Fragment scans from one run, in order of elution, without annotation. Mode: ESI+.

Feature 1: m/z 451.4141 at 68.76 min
```text
95.0701   15
109.0878   23
121.1458   17
125.1372   8
135.1508   14
137.1079   14
167.1250   4
179.1759   6
181.2029   6
185.1759   7
195.1752   6
289.3454   73
307.3352   100
366.6938   4
377.3842   15
392.9995   5
415.4137   8
433.5036   11
442.4726   6
```

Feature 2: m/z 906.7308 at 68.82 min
```text
184.0757   29
283.3297   85
284.2886   14
311.3019   100
539.6438   11
552.8752   10
621.5912   15
634.7391   16
647.1627   15
653.4677   20
717.8191   10
723.7958   38
783.7341   17
821.7427   13
846.7653   12
847.7073   37
848.7039   23
850.8207   10
879.0925   13
887.9296   10
888.7898   41
889.8854   27
```

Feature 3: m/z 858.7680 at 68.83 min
```text
183.9958   69
185.0236   6
533.5109   5
549.6339   47
559.5804   65
561.6865   46
563.6213   5
573.6437   45
575.0416   5
575.6512   8
587.5642   63
589.6851   10
599.5245   12
601.7023   46
602.6677   8
603.6161   21
613.6240   13
643.5717   7
717.6829   17
800.8160   6
823.8689   18
841.8070   100
```

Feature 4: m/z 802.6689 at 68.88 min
```text
183.9917   100
518.5400   10
519.5942   13
545.5822   5
546.4941   9
550.5525   9
573.5579   10
574.5554   8
```

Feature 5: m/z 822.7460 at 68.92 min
```text
521.5208   34
522.4985   90
523.4773   100
524.4429   5
548.5902   12
549.5251   30
550.5273   57
551.5313   74
575.5339   10
576.5514   40
577.5621   53
578.5790   6
579.6544   4
603.8229   5
604.5931   21
605.6034   35
763.5656   8
805.7410   69
```

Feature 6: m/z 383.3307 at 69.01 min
```text
133.1463   7
135.1430   5
148.1941   11
213.1118   5
298.1618   8
303.2381   8
325.3592   7
327.1575   100
328.1795   6
341.2809   4
365.2872   12
```

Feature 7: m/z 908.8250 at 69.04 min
```text
95.0854   5
184.0728   100
185.0765   16
186.0775   5
283.2621   18
311.2938   12
563.5012   14
```

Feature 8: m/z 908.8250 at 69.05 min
```text
184.1871   14
283.3518   55
284.3354   7
311.2552   57
312.3120   15
524.7555   8
563.5997   100
590.2522   7
600.9111   8
625.6979   7
626.3894   11
627.3857   7
649.5320   7
666.5187   7
725.7407   8
848.7849   17
849.7833   41
850.6399   13
865.7544   24
890.8590   33
891.8625   45
899.6095   15
```

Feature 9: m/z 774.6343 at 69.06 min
```text
184.0606   100
490.5648   13
510.4735   10
517.4723   8
518.6118   12
546.4559   17
552.4648   5
573.5730   5
574.5597   7
601.5084   6
602.6851   11
617.9510   4
718.7505   6
731.4523   4
758.8627   5
```

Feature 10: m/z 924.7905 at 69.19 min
```text
520.4709   5
576.6372   7
577.7399   6
601.5148   13
602.5168   26
603.5405   26
604.6217   9
605.6041   6
624.6903   13
625.6733   14
626.6515   8
627.6254   7
651.6550   8
653.5973   5
905.9937   6
907.8018   100
```

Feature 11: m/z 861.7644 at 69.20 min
```text
184.0728   100
185.0765   15
186.0771   5
282.7675   5
320.7618   4
387.9606   5
575.4683   5
592.1973   4
682.2073   4
684.0367   5
744.0895   4
```

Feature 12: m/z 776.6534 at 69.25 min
```text
184.0179   100
185.1924   5
```

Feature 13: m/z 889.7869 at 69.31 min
```text
184.0727   100
185.0760   14
186.0775   4
```

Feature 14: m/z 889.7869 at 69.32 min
```text
549.7771   30
565.6342   23
573.7004   28
585.6439   37
604.0070   36
605.8372   39
607.6832   30
626.0244   28
633.6453   100
634.5530   30
635.4338   63
637.5984   30
647.8698   47
649.0536   24
650.2691   32
706.4772   40
707.7767   45
803.8882   28
830.8732   58
831.8654   35
833.8329   24
872.3477   34
```

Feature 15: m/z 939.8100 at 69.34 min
```text
95.0855   5
108.0387   5
136.0423   3
184.0726   37
232.8810   3
232.8981   4
291.2309   44
325.1832   5
347.2577   6
396.4010   4
447.8842   4
532.9644   4
575.3958   3
633.1887   3
711.5643   4
939.8030   100
```

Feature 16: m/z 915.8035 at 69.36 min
```text
184.0728   100
185.0765   12
```

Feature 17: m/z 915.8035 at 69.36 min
```text
563.4846   16
573.5266   16
601.6790   10
611.6000   15
616.6965   15
633.4541   38
634.5046   11
635.5980   15
637.4953   11
647.6892   14
648.5386   16
659.6549   37
661.6608   17
733.8107   22
855.7643   71
856.7163   29
857.4408   18
858.2015   11
879.9205   11
897.2233   28
897.9594   65
898.9436   100
```

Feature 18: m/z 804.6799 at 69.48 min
```text
183.9557   100
185.0469   12
575.6532   12
576.7146   16
578.7299   6
616.6862   5
772.2218   6
786.1772   5
786.9576   13
```

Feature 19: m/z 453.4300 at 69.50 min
```text
85.1120   25
95.1209   9
109.1426   8
111.1275   10
113.1186   37
127.1001   22
165.1792   8
169.2173   34
197.1988   69
213.2107   38
225.2274   57
239.2809   9
281.2552   100
297.3238   10
393.2695   5
395.2976   4
397.1698   7
411.3430   8
435.4767   21
```

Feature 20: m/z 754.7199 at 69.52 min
```text
363.3459   12
365.4272   9
392.3811   37
393.3045   23
394.3514   10
481.4047   16
495.4886   13
509.4766   10
532.6908   10
571.7572   15
612.8595   10
613.7772   12
656.5878   55
694.6625   31
695.6847   79
711.6553   12
712.7622   16
722.5614   15
726.0675   9
735.9883   55
736.9148   100
737.8148   18
```

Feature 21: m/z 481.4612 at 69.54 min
```text
110.1291   9
112.9423   38
123.1243   15
127.1022   33
135.0524   13
137.1192   12
141.1546   34
155.1205   52
169.1159   55
178.1216   14
192.1204   10
207.2172   11
239.2196   10
241.2965   33
253.1993   15
281.2634   100
290.3084   16
291.3565   12
308.3301   38
309.3795   56
429.4984   9
463.4822   19
```

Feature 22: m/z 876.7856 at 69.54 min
```text
571.5922   19
573.6594   12
575.6325   14
576.6311   17
577.6283   32
578.6881   18
579.6324   19
580.5890   13
595.5104   91
597.5006   36
599.5388   71
601.5474   9
602.5223   13
603.6488   26
605.5785   9
621.5261   73
623.5835   25
649.5571   15
817.6428   68
841.8816   16
859.1842   22
859.8624   100
```

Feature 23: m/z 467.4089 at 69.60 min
```text
109.1366   6
123.1602   8
137.1382   18
155.1636   82
183.1476   10
211.2423   8
239.2672   100
356.7756   4
407.3436   4
408.2798   7
422.3927   6
449.5056   10
```

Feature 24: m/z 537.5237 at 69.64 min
```text
99.0933   8
127.0735   15
137.1079   11
141.1711   5
155.1696   9
169.2129   7
225.1883   26
239.2909   21
281.2963   100
282.2875   8
299.3504   9
309.2851   7
399.4640   12
435.3128   5
451.3577   4
459.3601   5
477.4015   9
478.3040   5
479.2238   8
503.9721   25
509.6816   7
520.3069   59
```

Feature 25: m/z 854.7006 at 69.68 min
```text
184.0538   46
434.1747   20
568.6213   27
569.8218   31
572.5933   73
578.7457   28
598.3624   65
599.8832   20
612.6577   25
614.7373   18
625.6255   27
626.7191   24
653.4556   22
656.8718   20
701.6152   18
756.6595   18
795.7227   100
824.6876   30
837.0956   34
837.8350   28
849.3094   22
852.9043   18
```

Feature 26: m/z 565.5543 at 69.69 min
```text
141.0465   59
167.0579   26
239.1682   100
252.2492   54
282.2596   46
283.1460   27
309.3867   48
325.3483   39
335.2614   32
367.4522   25
454.7635   26
509.3855   45
547.5856   100
555.4536   87
```

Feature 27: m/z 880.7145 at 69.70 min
```text
184.0924   53
367.3075   16
399.3582   18
451.4433   23
523.5216   37
549.5370   19
551.4768   35
573.9055   16
581.8992   24
595.6215   19
598.1644   29
600.6756   17
607.7318   17
612.9280   18
624.1261   28
624.8130   37
625.6889   26
643.6288   18
821.8693   100
825.7954   17
862.9781   73
864.0508   17
```

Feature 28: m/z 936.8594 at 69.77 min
```text
283.2050   46
311.2675   100
483.3559   22
563.5394   23
586.6578   30
597.6227   24
607.6161   32
655.6545   17
684.5664   21
731.8293   22
742.7225   19
753.6716   26
841.4514   18
850.9596   30
876.8158   17
877.7930   36
895.1111   23
902.0620   18
907.4895   21
917.9316   43
918.7452   98
919.9486   53
```

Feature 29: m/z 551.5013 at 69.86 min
```text
123.0735   16
124.1078   6
151.1357   6
211.2660   19
212.2653   7
221.2312   9
237.2871   15
238.2450   16
239.2882   100
240.2953   11
248.2899   8
266.2709   31
285.1085   4
286.2625   6
313.3574   7
321.7823   7
476.7384   4
495.3726   14
```

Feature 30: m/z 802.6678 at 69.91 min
```text
183.9985   100
433.7012   8
461.3943   4
490.5195   4
504.5552   14
510.2747   5
518.5168   9
524.6431   5
545.8973   30
546.5876   27
547.9922   4
552.6135   6
573.5164   30
574.6102   19
602.1242   17
676.5482   8
783.8904   7
```

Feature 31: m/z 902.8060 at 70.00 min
```text
601.6024   25
602.6177   89
603.5917   100
604.5801   28
605.6069   30
867.8668   11
884.7931   5
885.8690   97
```

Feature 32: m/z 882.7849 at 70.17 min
```text
368.3699   8
387.4082   8
527.5402   11
546.7108   6
575.6844   9
591.6244   5
597.4338   5
598.7762   52
599.5600   78
600.5933   38
601.6307   100
602.8149   12
603.5947   7
612.7372   10
624.7567   41
625.6521   40
626.6683   37
627.7048   19
729.7937   6
771.7281   5
809.6127   10
865.7002   29
```

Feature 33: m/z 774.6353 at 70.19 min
```text
184.0044   100
443.4961   10
461.3186   23
493.3932   12
510.6202   61
651.3527   24
687.1049   12
714.4921   19
732.1398   35
738.1940   14
744.3356   17
757.0377   32
769.6077   24
```

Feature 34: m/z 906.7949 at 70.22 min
```text
184.0728   100
185.0764   11
602.5184   5
603.5229   5
624.5035   5
625.5071   8
```

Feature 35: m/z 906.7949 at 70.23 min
```text
184.1066   6
561.8370   6
562.6064   6
597.6752   5
598.5416   8
599.5838   17
600.6666   24
601.6433   11
602.5632   7
621.5867   5
622.6086   11
623.5651   53
624.5837   100
625.5898   72
626.6014   59
627.6348   23
628.6636   7
649.7507   8
650.6203   22
651.7322   14
652.6407   5
890.8789   15
```

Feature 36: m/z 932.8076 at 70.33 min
```text
587.6421   18
599.5956   13
600.6627   6
611.7457   14
621.6659   11
622.5884   8
623.6200   16
624.6105   9
625.6135   40
626.6532   20
627.6422   9
647.6299   6
648.8759   5
649.6443   100
650.6433   49
651.6690   25
652.6482   10
653.6127   7
675.6435   13
676.6865   7
915.1785   13
915.9435   57
```

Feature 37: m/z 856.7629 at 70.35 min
```text
184.0303   100
185.0607   11
359.4097   5
574.5638   7
586.6430   8
592.5897   4
597.6646   8
599.7697   5
600.8787   8
603.5361   14
798.6332   8
821.9785   7
839.8721   5
```

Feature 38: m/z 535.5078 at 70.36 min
```text
121.1129   16
135.1193   12
137.1321   10
149.0909   28
169.1628   5
177.2128   8
179.2050   8
191.2462   10
205.2464   7
223.1869   5
233.2119   21
237.2585   17
253.2699   5
255.2322   4
273.3316   6
279.3406   9
280.6887   14
281.3483   35
307.2773   100
313.2783   7
379.2828   5
491.2530   5
```

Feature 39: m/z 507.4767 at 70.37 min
```text
109.0893   19
111.1325   10
127.1510   4
135.0730   24
137.1723   18
139.1693   4
149.1803   15
151.1865   10
155.1128   5
163.0694   20
177.1780   13
183.1831   8
191.1916   14
197.2076   4
205.2236   14
219.2691   13
225.2111   24
241.3036   9
265.3329   7
289.2729   61
307.3495   100
323.3793   8
```

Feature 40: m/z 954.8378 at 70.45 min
```text
603.6898   6
604.5952   14
605.6035   15
627.6519   7
653.6835   6
654.6241   22
655.6226   24
919.9003   6
936.9559   13
937.9310   100
```

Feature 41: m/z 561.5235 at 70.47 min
```text
121.1016   12
122.9662   5
135.0594   26
137.1163   6
149.1723   7
163.1410   12
177.1221   11
191.1380   11
207.2458   5
209.2111   6
219.2397   12
233.2241   9
237.2646   12
249.1398   6
263.2982   8
279.2849   6
281.2829   10
289.3464   39
295.2790   11
305.3507   9
307.2605   100
319.3281   6
```

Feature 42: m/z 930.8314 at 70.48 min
```text
355.3005   13
578.6741   12
579.6178   14
591.7283   13
599.4988   56
601.6057   12
606.6149   10
625.5287   19
627.6011   24
629.6068   16
631.5828   12
645.6306   11
646.6376   16
647.5123   21
649.5421   100
651.6692   13
673.5589   12
674.6857   21
675.6824   56
677.5952   11
913.2039   19
913.9939   95
```

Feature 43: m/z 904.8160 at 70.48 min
```text
95.0858   7
97.1010   4
109.1012   4
184.0728   100
265.2521   4
603.5317   5
604.5372   17
605.5385   18
```

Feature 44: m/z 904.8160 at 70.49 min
```text
387.3541   4
537.6217   28
538.5133   35
563.6050   13
564.6219   14
565.5966   53
566.5949   100
573.5789   6
577.6415   9
591.6272   32
592.6750   76
603.6215   7
604.5610   28
605.6535   11
606.6542   7
621.5129   7
623.6383   11
627.7615   5
649.3838   30
652.6567   6
845.7916   6
887.9196   17
```

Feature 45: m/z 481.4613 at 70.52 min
```text
109.0984   30
127.1106   25
141.1732   16
155.1330   76
165.0564   12
169.2211   60
173.1744   9
183.1819   24
193.1499   11
197.1685   20
225.2754   57
241.2074   58
253.3080   30
263.2392   29
281.2418   100
291.3199   37
297.2966   9
309.3316   23
421.1361   20
463.3611   40
464.5345   9
472.3842   16
```

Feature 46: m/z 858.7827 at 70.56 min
```text
529.5933   45
552.6622   15
556.7905   27
561.5559   14
575.0355   42
575.9798   27
601.7469   100
603.7059   34
841.0626   47
841.8499   49
```

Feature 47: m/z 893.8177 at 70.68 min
```text
313.2064   42
330.4035   33
343.3913   59
410.2929   31
423.5038   34
509.5992   44
525.6030   49
537.5258   37
610.8910   29
611.6892   98
613.7092   100
620.0223   50
624.8796   38
637.6442   36
650.7900   73
652.6627   59
655.8077   53
781.6259   55
784.0255   57
808.6885   47
834.7063   64
876.0291   91
```

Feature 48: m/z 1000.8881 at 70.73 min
```text
330.1045   41
591.6752   58
601.7284   24
629.8660   38
633.0330   34
646.6783   28
654.6412   31
672.4308   47
693.6732   56
701.7539   46
721.5129   44
730.6346   41
744.6367   23
817.7156   59
868.4609   24
876.4421   26
910.8639   50
935.1962   63
940.8711   67
982.6318   81
984.2047   100
985.0808   32
```

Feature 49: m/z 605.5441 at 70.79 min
```text
135.0921   10
149.1290   8
151.1637   6
163.2103   5
165.1405   7
239.1932   8
247.2722   25
265.2669   100
266.2546   89
267.2837   44
275.3200   5
293.2372   20
321.3002   29
322.2776   22
323.3472   12
339.2797   11
340.3248   16
341.3732   16
349.4002   6
530.5944   16
531.5750   24
548.6291   7
```

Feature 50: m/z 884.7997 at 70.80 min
```text
184.0728   100
185.0764   11
```

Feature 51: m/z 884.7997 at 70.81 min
```text
339.3445   12
422.3763   14
529.6552   13
547.7668   15
553.5399   16
579.5205   19
598.6147   13
600.5018   21
601.5679   74
603.6421   100
604.4834   10
605.5735   29
617.7063   17
625.6953   10
626.5846   44
628.6475   38
629.7081   92
773.9860   24
803.6932   10
823.6464   17
840.9449   15
868.2135   15
```

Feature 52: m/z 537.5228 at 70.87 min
```text
125.1621   12
141.1214   8
165.0821   9
169.2027   15
179.1618   20
183.1785   20
219.2550   6
225.2193   21
257.3071   33
263.2518   16
281.2496   100
297.2773   46
467.8785   9
519.7204   6
```

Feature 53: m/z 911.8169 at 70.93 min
```text
527.5928   7
545.5756   5
555.6046   16
565.6840   5
571.5979   4
573.6349   10
599.7222   5
601.6397   35
603.6862   4
605.5641   4
627.6648   37
628.7168   8
629.6735   100
630.5566   7
631.6237   11
645.7084   4
655.7095   16
657.6329   5
799.7954   5
813.8090   5
893.8715   64
894.9493   12
```

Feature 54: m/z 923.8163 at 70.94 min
```text
221.1014   21
313.1766   27
345.2807   20
513.4508   32
567.7787   27
579.6398   25
591.4767   75
601.7340   33
631.3990   33
638.5704   21
639.5852   100
641.6078   52
653.6504   59
667.8126   91
669.7383   20
688.7174   44
711.1627   23
740.5917   37
797.6017   30
831.8949   25
887.8615   36
906.9530   47
```

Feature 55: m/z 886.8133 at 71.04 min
```text
528.6974   8
545.5843   9
555.8695   10
556.6246   15
573.6215   8
574.7203   25
575.6918   7
601.6791   58
602.5729   100
603.8738   24
604.6082   36
618.7091   9
622.5369   9
629.6725   41
630.6901   82
631.7683   7
632.6180   7
646.6921   9
658.7711   7
812.9838   8
868.8888   87
870.0270   11
```

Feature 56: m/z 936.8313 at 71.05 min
```text
581.6152   4
587.5411   4
589.6564   37
590.4965   10
591.7236   5
625.6647   5
628.6703   7
637.5475   7
650.6827   13
651.6289   16
652.5939   14
653.6003   23
654.5643   15
655.5773   5
678.7617   6
679.8071   5
901.9373   5
918.9966   15
919.8993   100
920.7666   8
936.8386   84
```

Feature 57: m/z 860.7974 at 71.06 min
```text
184.0362   6
313.3696   4
530.7842   11
548.4775   4
575.6578   5
576.6086   15
577.7552   29
578.5433   38
586.1314   4
603.6586   54
604.5529   100
606.6539   11
632.5179   8
803.2682   4
842.8533   44
843.9591   5
851.9520   4
```

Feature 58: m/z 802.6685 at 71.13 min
```text
184.1263   26
393.3961   35
473.5612   32
518.9265   40
537.3636   41
573.6904   19
668.4153   37
745.8744   100
```

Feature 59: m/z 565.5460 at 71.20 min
```text
123.1323   28
135.1224   13
149.1786   16
166.1771   14
178.2193   15
183.1718   18
193.2334   15
239.2062   58
253.2712   16
266.2844   13
267.2634   21
281.2740   52
282.2292   73
283.3059   34
290.2377   53
291.2760   24
307.3121   65
308.3473   95
309.3742   100
323.1526   17
324.3899   18
325.3689   16
```

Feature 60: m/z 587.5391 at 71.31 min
```text
123.0871   7
135.1059   12
149.1931   11
163.0855   16
205.0897   10
209.2440   8
219.2363   12
245.1585   9
263.2740   13
289.2820   46
305.3133   12
307.3318   100
319.3407   22
321.3852   16
333.3098   10
405.3932   10
419.3521   10
431.5264   9
461.4781   10
529.5934   40
531.6736   11
569.6493   31
```

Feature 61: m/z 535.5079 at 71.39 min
```text
123.0937   48
125.1595   23
127.1370   24
135.1262   43
137.1390   39
141.1618   76
151.1292   16
155.1978   38
163.1914   35
169.1875   45
183.1914   31
207.1717   28
219.2240   28
253.2155   17
289.2632   80
291.3603   16
295.2878   80
307.3818   100
345.8200   16
373.4279   44
415.2679   21
499.6840   16
```

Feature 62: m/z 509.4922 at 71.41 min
```text
183.1433   58
193.2187   45
263.2795   13
277.3475   62
279.9748   65
281.2026   100
467.5373   47
489.9511   31
501.0300   49
```

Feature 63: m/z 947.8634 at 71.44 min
```text
517.4062   12
555.6681   11
577.6885   60
603.6788   11
605.6938   100
608.8726   21
614.5122   12
627.5818   20
628.8958   18
631.7550   24
665.4205   50
667.6239   11
677.4902   24
836.8773   24
887.9502   33
890.0459   13
892.6864   18
912.0839   13
913.0864   10
919.8009   26
927.2759   16
930.8043   48
```

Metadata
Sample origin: Homo sapiens
Instrument: LTQ Orbitrap Velos
Preparation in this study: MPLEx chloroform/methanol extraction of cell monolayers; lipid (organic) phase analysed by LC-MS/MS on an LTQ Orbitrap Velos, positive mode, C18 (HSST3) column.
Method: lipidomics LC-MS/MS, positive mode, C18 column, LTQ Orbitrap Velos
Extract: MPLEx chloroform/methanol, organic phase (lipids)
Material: cultured lung cells, lipid extract
Strain: Calu-3
Treatment: pandemic H1N1 influenza virus (Cal04)
Time: 24 h
Project: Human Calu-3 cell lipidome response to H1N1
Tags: omics, lipidomics, H7N9
